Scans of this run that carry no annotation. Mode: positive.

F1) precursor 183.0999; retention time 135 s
# m/z (Th)  Intensity
93.0707  25
97.0692  20
99.0458  27
99.0847  20
100.9055  22
105.0732  21
107.8751  22
123.0388  19
125.0572  61
125.1003  21
133.0628  22
137.0938  53
139.0498  27
141.0939  22
141.9636  45
143.0320  21
145.0182  21
159.9701  53
161.0626  22
162.0049  20
162.0681  20
163.0338  20
164.9557  20
165.0856  43
166.0990  19
167.1091  32
177.9847  22
183.0991  100

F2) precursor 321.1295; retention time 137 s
# m/z (Th)  Intensity
86.0988  10
89.0624  10
102.0528  7
106.0505  10
133.0924  7
161.0622  9
183.0828  24
186.0399  10
188.0709  7
189.0426  9
190.0690  8
199.1055  9
205.0823  7
206.1199  10
217.0461  9
217.1164  9
223.9087  8
233.0627  7
260.9782  11
274.1248  7
275.1084  8
278.1037  10
283.1722  8
297.2350  8
308.1393  7
314.1458  11
319.1385  11
321.1293  100

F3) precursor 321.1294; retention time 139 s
# m/z (Th)  Intensity
89.0623  3
102.9364  3
113.0688  3
120.0952  3
128.9401  5
139.0422  3
144.0703  3
151.0142  3
155.0818  3
161.0666  8
180.1041  2
183.0838  4
186.1323  2
188.0715  3
191.0570  3
214.1014  4
229.1236  3
249.1154  3
249.1436  4
260.0608  3
292.0487  3
294.0770  3
295.1689  3
303.1905  3
305.1007  3
311.9900  3
319.1374  7
321.1294  100

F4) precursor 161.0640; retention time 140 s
# m/z (Th)  Intensity
79.9506  2
97.0639  2
100.9911  2
104.0365  2
114.0853  2
116.9594  2
117.0346  2
125.0357  2
125.0603  3
125.9153  2
126.0452  4
126.0849  2
127.0463  2
139.0512  12
141.9611  2
143.0685  3
145.0156  3
147.0490  2
148.0555  7
150.0533  2
159.0354  2
161.0642  100

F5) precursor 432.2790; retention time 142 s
# m/z (Th)  Intensity
89.0619  15
117.0668  6
133.0848  29
134.0903  7
148.0582  6
167.0762  6
177.1080  14
183.1151  6
189.0427  6
197.1358  6
207.1400  6
213.0728  6
219.0422  6
227.1348  9
232.0878  6
246.1439  7
265.1875  6
277.0936  7
304.7014  6
327.1845  9
371.2243  9
375.1174  7
386.3034  7
397.2375  10
415.2534  100
416.2592  19
420.6720  6
432.2805  49

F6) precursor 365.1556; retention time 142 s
# m/z (Th)  Intensity
123.0474  5
123.0871  5
157.1158  5
166.0885  4
167.0678  8
169.9043  4
171.1503  6
173.1325  6
195.0866  5
204.0662  4
205.0966  12
207.0560  5
216.1013  5
225.1389  4
232.1030  6
245.1309  5
253.0779  6
265.1504  6
271.1660  5
285.1661  4
316.0514  6
321.1230  4
335.1940  4
349.1667  5
352.1670  4
363.1701  9
363.6521  4
365.1544  100

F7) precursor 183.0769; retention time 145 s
# m/z (Th)  Intensity
84.9628  2
97.9715  2
100.9887  2
115.9832  2
120.0338  2
123.0608  2
123.0821  2
126.0439  5
135.0536  2
136.0882  2
141.9688  3
148.0293  2
148.0581  6
148.0753  3
157.1632  2
159.9667  3
161.0636  25
162.0668  4
163.0263  3
164.0276  2
166.0823  2
171.1817  2
173.0202  2
174.0782  2
180.0588  2
183.0775  100

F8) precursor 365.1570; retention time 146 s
# m/z (Th)  Intensity
76.0387  4
111.0761  4
122.0784  3
129.0690  3
130.1076  3
137.0595  3
167.0728  5
168.0725  4
175.1133  3
185.0749  4
193.1320  3
205.0902  3
207.0461  3
216.9793  3
222.0450  3
229.1299  3
231.1263  4
251.0814  6
261.1587  3
266.1164  4
318.1087  3
319.1484  3
320.0759  3
324.2219  5
347.1533  5
363.1034  3
363.1645  8
365.1572  100

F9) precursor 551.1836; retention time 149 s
# m/z (Th)  Intensity
89.0793  51
133.0845  45
163.0338  45
177.1129  56
183.0778  33
191.0957  33
194.0114  38
248.0376  39
249.0467  31
251.1120  31
267.1031  30
287.0968  40
311.0746  35
350.1189  33
355.0685  31
363.1375  38
365.1495  61
365.1557  89
365.6685  30
371.2625  31
383.1380  35
454.1601  32
488.1783  41
503.3003  49
507.5027  46
519.0001  31
548.3613  100
549.3593  57

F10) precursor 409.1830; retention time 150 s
# m/z (Th)  Intensity
89.0585  5
161.0623  6
175.0921  5
184.1335  6
198.0553  6
219.1101  5
223.9714  6
227.0820  6
227.1180  5
227.1749  5
233.0824  5
233.1492  5
250.1276  6
277.0806  5
278.0377  5
281.1122  7
310.1143  5
313.1041  5
321.1932  5
354.1547  5
361.1774  5
362.2473  6
365.1544  7
373.0607  5
375.2371  6
390.1696  6
407.1908  12
409.1829  100

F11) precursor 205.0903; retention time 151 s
# m/z (Th)  Intensity
88.0203  2
95.0870  2
106.0471  2
113.0327  2
129.0979  2
139.0507  2
141.0416  2
144.0748  2
147.0391  2
148.0605  2
159.0802  2
159.1078  3
161.0633  11
163.0280  2
164.0625  3
171.0435  2
177.0331  2
181.0762  2
181.1003  2
183.0765  25
188.1089  2
188.8485  2
189.0378  4
189.0753  2
195.0090  2
203.0688  2
203.2614  3
205.0900  100

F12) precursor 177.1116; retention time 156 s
# m/z (Th)  Intensity
89.0604  25
95.0794  7
97.0139  17
106.9905  100
113.9795  25
115.0196  29
116.9829  32
117.9481  22
120.0821  24
125.0112  28
131.0046  35
132.0053  23
137.1104  23
144.0726  37
146.9597  34
155.9890  36
157.0136  29
158.0037  64
158.0291  18
159.0779  26
159.1004  7
160.0698  9
163.0716  34

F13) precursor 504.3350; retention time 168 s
# m/z (Th)  Intensity
87.0425  5
89.0597  27
90.0689  4
131.0817  5
133.0850  55
134.0884  6
177.1119  27
178.1099  7
217.1220  4
221.1386  16
233.0819  4
259.9448  4
265.1638  8
267.1623  3
284.0623  4
323.1478  5
327.1978  7
371.2270  9
398.2447  3
415.2494  5
434.2296  3
441.2815  4
459.2805  31
460.2856  9
461.2847  4
490.2784  3
502.2332  4
504.3362  100

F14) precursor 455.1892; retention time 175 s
# m/z (Th)  Intensity
114.0936  6
129.1049  4
165.0449  5
171.1504  5
181.0837  5
181.8504  4
209.1651  6
210.1614  7
226.1908  9
239.0894  100
240.0871  18
241.0904  10
252.0955  5
252.1239  4
322.2462  14
323.2450  6
323.3021  5
327.1559  6
340.2570  5
351.6675  5
392.2022  5
435.3351  16
436.3409  8
437.1916  6
438.7241  5
453.1659  5
453.2079  8
453.3394  29

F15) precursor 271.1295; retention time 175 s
# m/z (Th)  Intensity
95.0619  91
100.0824  70
116.0667  78
129.1026  84
131.0888  98
136.1067  74
139.1141  95
141.1291  85
145.0598  80
155.0694  75
171.1169  100
176.1194  72
182.0917  69
184.1145  99
190.8620  89
191.1010  68
201.1191  68
218.0989  80
221.0209  68
223.0559  70
227.0580  78
229.0754  73
233.0641  69
233.1259  81
237.0750  74
237.1056  68
247.9182  77
249.1185  78

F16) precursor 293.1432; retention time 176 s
# m/z (Th)  Intensity
89.0585  13
99.0015  9
104.9977  11
123.0784  10
123.1203  11
161.0651  17
173.0698  9
173.1170  14
174.0729  11
174.8238  11
175.8820  9
189.0508  10
193.1400  16
195.0897  12
202.1038  12
223.1093  10
227.1119  10
240.1149  9
243.9932  9
271.1245  9
272.1228  11
274.0840  10
275.2272  9
277.1080  9
277.7460  9
280.1697  13
285.1538  19
293.1415  100

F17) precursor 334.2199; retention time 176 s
# m/z (Th)  Intensity
76.0429  57
107.0896  52
121.0402  56
131.9917  51
143.0080  70
143.1130  64
163.1136  83
178.1672  55
185.1409  54
189.1138  50
191.1037  65
205.1394  52
216.1394  51
223.1682  77
232.0667  56
235.0958  56
242.0965  69
279.1757  89
280.1898  64
281.1439  68
296.1767  97
297.1986  60
298.2034  61
311.8951  55
314.1970  65
316.2155  100
317.1516  52
327.8250  52

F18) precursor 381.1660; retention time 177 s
# m/z (Th)  Intensity
99.0452  19
107.0899  19
121.0387  35
139.0541  16
156.0936  16
158.1519  17
159.0807  17
173.0767  16
174.0968  17
188.1103  18
197.1082  17
198.0695  18
199.1481  18
202.1130  20
203.0609  19
210.1237  21
232.1230  19
284.1437  19
306.2690  22
333.1088  16
345.1405  35
346.1503  16
363.1525  52
364.1669  20
365.1763  17
370.1870  21
379.1746  22
381.1702  100

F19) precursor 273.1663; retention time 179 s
# m/z (Th)  Intensity
86.0380  3
86.0638  4
89.0604  6
102.0669  3
104.0608  4
133.0858  11
135.0859  4
151.1535  3
162.0907  3
164.1098  5
179.1371  4
181.0506  7
182.0515  4
193.0959  3
195.0937  4
199.1261  10
208.0738  4
212.0816  4
215.0943  4
227.1119  3
231.1349  4
239.1406  4
241.0707  5
243.1462  4
244.1516  4
255.1091  5
260.1537  4
273.1663  100

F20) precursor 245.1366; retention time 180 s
# m/z (Th)  Intensity
97.1017  22
99.0430  21
105.0710  22
107.0845  37
109.9828  19
114.0856  23
126.0915  16
143.1008  18
149.1148  23
150.9702  16
153.0879  17
161.0421  17
169.0813  38
171.0981  26
173.1209  30
186.1105  17
189.1152  40
194.0748  18
203.0605  17
224.1349  23
225.0495  19
226.0705  23
226.1273  20
236.0751  23
237.0995  18
237.1423  21
243.0811  28
245.1365  100

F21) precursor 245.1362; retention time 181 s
# m/z (Th)  Intensity
76.0393  20
86.0969  19
99.0429  18
111.0757  17
113.9942  22
114.0642  19
124.0836  22
125.0961  53
130.0482  20
133.0991  21
139.0691  22
143.0862  23
151.1141  33
153.0877  36
171.1005  25
189.1074  19
189.1326  24
193.0484  20
195.0533  25
200.0461  24
204.0869  26
216.0776  23
221.1003  20
226.1628  20
227.1263  50
233.1123  23
235.1014  24
245.1379  100

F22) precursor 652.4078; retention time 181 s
# m/z (Th)  Intensity
89.0607  29
98.9736  17
133.0850  69
139.0326  20
151.0286  17
157.0782  18
175.0759  17
177.1141  40
182.0699  20
239.1267  19
270.9333  20
280.1759  17
321.1498  20
367.2108  20
371.1308  25
387.0940  19
393.0996  17
397.1498  19
455.3625  19
535.1769  20
588.3030  19
632.3647  17
633.2828  20
635.3767  45
636.4040  22
637.4092  19
649.3547  23
652.4086  100

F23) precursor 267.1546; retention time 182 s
# m/z (Th)  Intensity
103.0754  9
127.0687  6
128.0745  8
132.0737  7
145.1003  7
146.0717  6
170.0752  7
171.0827  6
173.0591  8
177.0833  7
180.0532  9
191.1001  6
194.1050  7
195.9845  10
201.8242  9
204.0751  8
205.1220  7
207.1030  8
216.0631  7
227.1296  7
241.1785  9
242.7741  8
249.1127  34
249.1382  23
251.1208  7
251.1851  8
265.1404  10
267.1563  100

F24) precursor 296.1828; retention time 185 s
# m/z (Th)  Intensity
89.0591  73
99.0471  50
102.0650  70
107.0878  52
113.0731  53
124.0878  68
131.0457  50
133.0861  93
145.0432  50
146.0961  61
155.9992  52
173.1197  53
175.0712  50
177.1117  100
181.0516  59
187.1237  50
199.1171  58
210.0804  51
217.0466  53
217.1265  98
221.1329  55
232.1094  49
239.1459  50
246.1734  56
256.0884  67
258.0805  56
274.0745  58
284.0699  78

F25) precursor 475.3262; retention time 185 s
# m/z (Th)  Intensity
85.0306  27
107.0446  15
113.1302  15
115.1072  15
122.8515  15
131.0844  15
132.1152  18
133.0806  18
133.1018  15
147.0684  16
147.1003  23
219.1207  17
237.0845  18
257.1552  15
261.1457  15
265.1758  16
268.1111  17
271.1108  17
275.1748  16
306.1385  15
400.1795  15
438.2084  15
457.1643  15
457.2535  16
459.2706  18
460.2425  23
473.2410  23
475.3257  100

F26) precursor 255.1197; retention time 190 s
# m/z (Th)  Intensity
85.0652  14
86.0950  14
95.0579  23
97.0979  19
129.0956  14
132.0988  15
143.1022  23
152.0564  19
159.1303  19
169.0707  13
175.1180  16
177.1203  19
181.1431  15
182.1531  14
189.1244  16
193.1280  14
202.1236  17
209.1186  16
213.0696  18
219.0949  15
219.1302  14
220.1024  24
226.0732  15
239.1577  23
245.1524  22
253.0807  19
253.1335  32
255.1180  100

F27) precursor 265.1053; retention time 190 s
# m/z (Th)  Intensity
105.0281  34
117.0881  32
145.0643  37
157.0682  38
159.0802  39
166.0575  47
167.1043  35
171.0878  31
173.0574  44
175.0785  35
184.0738  40
187.1311  32
188.0734  36
190.0649  100
195.0894  33
204.1721  36
205.0839  55
206.0841  35
207.1312  34
209.1250  42
215.0648  32
217.0829  74
219.1302  36
223.0938  37
226.1061  31
247.0859  31
249.1452  49
263.1566  32

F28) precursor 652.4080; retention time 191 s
# m/z (Th)  Intensity
121.0663  48
131.0704  54
163.0434  48
167.0658  53
173.0617  52
179.1526  48
187.9589  48
201.1216  52
231.1013  50
235.0283  57
244.1294  53
266.1771  62
279.1121  52
307.1482  61
311.1402  48
318.1324  79
321.1890  70
325.1091  49
335.1805  81
338.1867  82
343.0972  52
351.2234  49
359.1357  80
367.1952  100
536.2858  66
648.8655  50
649.3568  70
650.2414  51

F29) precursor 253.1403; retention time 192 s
# m/z (Th)  Intensity
87.0477  16
97.9874  12
111.0444  19
119.0865  12
120.0799  11
122.0572  13
123.1136  14
129.1093  19
134.0228  13
135.0812  15
164.0835  13
188.0845  14
189.1192  13
197.0688  12
197.1358  12
202.1098  13
202.8509  12
207.0978  13
207.2116  13
209.1131  12
214.1187  14
219.0952  16
229.1144  14
232.1030  16
235.1384  11
237.7917  15
243.1214  12
253.1405  100

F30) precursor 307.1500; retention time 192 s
# m/z (Th)  Intensity
100.0665  8
101.0592  8
102.0568  10
128.0882  8
130.0484  8
157.0510  9
161.0620  10
188.1582  9
189.0400  8
205.1308  10
211.1706  8
213.0786  12
221.0681  11
239.0779  11
239.1424  9
244.0956  11
246.0749  8
255.1028  9
255.1694  10
273.1797  10
277.2293  9
278.0839  12
287.1501  8
288.1211  10
289.2087  8
290.1594  8
298.1097  9
307.1496  100

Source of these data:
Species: Homo sapiens
MS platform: maXis
Method: C18 reverse phase, ESI positive, maXis Impact HD
Extract: ethanol-water (1:1)
Material: skin swab, thumb
Clinical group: healthy
Dataset: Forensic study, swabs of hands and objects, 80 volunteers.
